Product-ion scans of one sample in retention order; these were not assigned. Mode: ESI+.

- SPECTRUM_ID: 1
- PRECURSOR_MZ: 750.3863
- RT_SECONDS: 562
       mass  norm. int.
   234.1164         252
   265.2000         257
   693.3443         500
   701.4222         261
   704.7681         261
   709.3812        1000
   710.3815         482
   711.3829         289
   724.7855         261
   744.2794         271

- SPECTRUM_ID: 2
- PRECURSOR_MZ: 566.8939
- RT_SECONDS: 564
       mass  norm. int.
   121.1058         193
   158.9668         314
   226.9505         621
   294.9401         435
   362.9268         869
   363.9341         193
   404.4754         154
   430.9142        1000
   431.9146         268
   498.8907         150

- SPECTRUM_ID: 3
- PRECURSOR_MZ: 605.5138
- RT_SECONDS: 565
       mass  norm. int.
   243.1984         199
   255.2281         199
   350.6608         219
   401.9337         219
   430.9119         229
   469.9153         224
   495.3520         199
   603.3897         408
   603.9005         204
   605.5132        1000

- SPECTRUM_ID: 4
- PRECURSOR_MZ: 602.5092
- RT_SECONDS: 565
       mass  norm. int.
   158.9614         390
   226.9487        1000
   269.2601         400
   317.1893         430
   498.8887         440
   583.6532         440
   599.3994         500
   599.7211         500
   600.3820         920
   600.5597         470

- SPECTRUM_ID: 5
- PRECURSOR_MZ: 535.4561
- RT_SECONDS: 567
       mass  norm. int.
   226.9584        1000
   227.9520         591
   243.2229         561
   250.2512         636
   325.2151         757
   362.9286         667
   435.1947         757
   465.3963         621
   498.5423         545
   533.3339         727

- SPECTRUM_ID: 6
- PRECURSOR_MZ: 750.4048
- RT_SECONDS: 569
       mass  norm. int.
   320.8616         292
   430.8994         296
   489.1875         300
   505.1747         242
   631.4361         254
   693.3491         413
   703.2623         262
   709.3801         954
   710.3763        1000
   711.3749         675

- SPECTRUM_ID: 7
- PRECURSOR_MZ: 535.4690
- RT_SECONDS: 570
       mass  norm. int.
   132.0806         824
   226.9525         684
   363.9370         894
   425.1394         701
   498.8936         666
   532.4703         684
   532.8791        1000
   533.0353         807
   533.3616         824
   533.4496         807

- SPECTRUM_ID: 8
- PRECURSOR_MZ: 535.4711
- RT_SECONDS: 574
       mass  norm. int.
   193.1605         230
   362.9247         250
   363.9225         243
   364.9180         318
   430.8884         230
   437.2035         318
   516.4867         257
   517.0296         412
   533.4236         318
   535.4710        1000

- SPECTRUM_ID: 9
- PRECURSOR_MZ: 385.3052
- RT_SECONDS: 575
       mass  norm. int.
   151.0431         431
   243.8918         404
   286.2419         339
   316.9847         248
   383.2322         330
   383.2733         624
   383.3218         284
   385.3005        1000

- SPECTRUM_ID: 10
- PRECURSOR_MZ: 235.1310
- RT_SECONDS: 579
       mass  norm. int.
   181.8592         272
   187.8938         184
   194.8845         265
   210.9163         272
   232.7419         140
   233.1216         257
   235.1302        1000

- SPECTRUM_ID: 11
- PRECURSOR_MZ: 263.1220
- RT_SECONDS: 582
       mass  norm. int.
   180.9853         304
   211.8365         441
   239.8458         304
   260.8168         196
   261.1190         539
   261.1493         588
   263.1251        1000

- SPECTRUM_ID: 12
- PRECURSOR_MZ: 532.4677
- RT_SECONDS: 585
       mass  norm. int.
   120.0241         963
   230.9263         815
   294.9264         907
   329.9413         648
   347.8305        1000
   362.9104         667
   430.9101         704
   465.0787         778
   481.2089         685
   502.8757         704

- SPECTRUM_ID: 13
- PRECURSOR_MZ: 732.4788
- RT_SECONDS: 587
       mass  norm. int.
   258.0977         194
   663.5864         300
   688.4255         226
   698.4920        1000
   698.9817         300
   699.4939         512
   728.8839         180
   729.5118         170
   730.4108         173
   730.7874         424

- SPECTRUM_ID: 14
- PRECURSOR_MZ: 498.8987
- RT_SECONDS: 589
       mass  norm. int.
   158.9604         179
   226.9516        1000
   257.0881          82
   294.9342         186
   362.9260         521
   430.9171         149
   434.3681          72
   455.1096          77
   455.1734          72
   457.1458          75

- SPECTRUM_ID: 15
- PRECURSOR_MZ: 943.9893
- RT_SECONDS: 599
       mass  norm. int.
   167.0414         364
   221.8503         287
   226.9530         620
   288.9244         279
   362.9204         295
   413.2487         333
   418.8958         287
   514.8854         341
   920.5483         318
   943.9879        1000

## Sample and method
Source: Homo sapiens
Mass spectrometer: maXis
Preparation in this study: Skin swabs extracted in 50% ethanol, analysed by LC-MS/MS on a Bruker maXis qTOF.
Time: day 10
Material: facial skin swab
Project: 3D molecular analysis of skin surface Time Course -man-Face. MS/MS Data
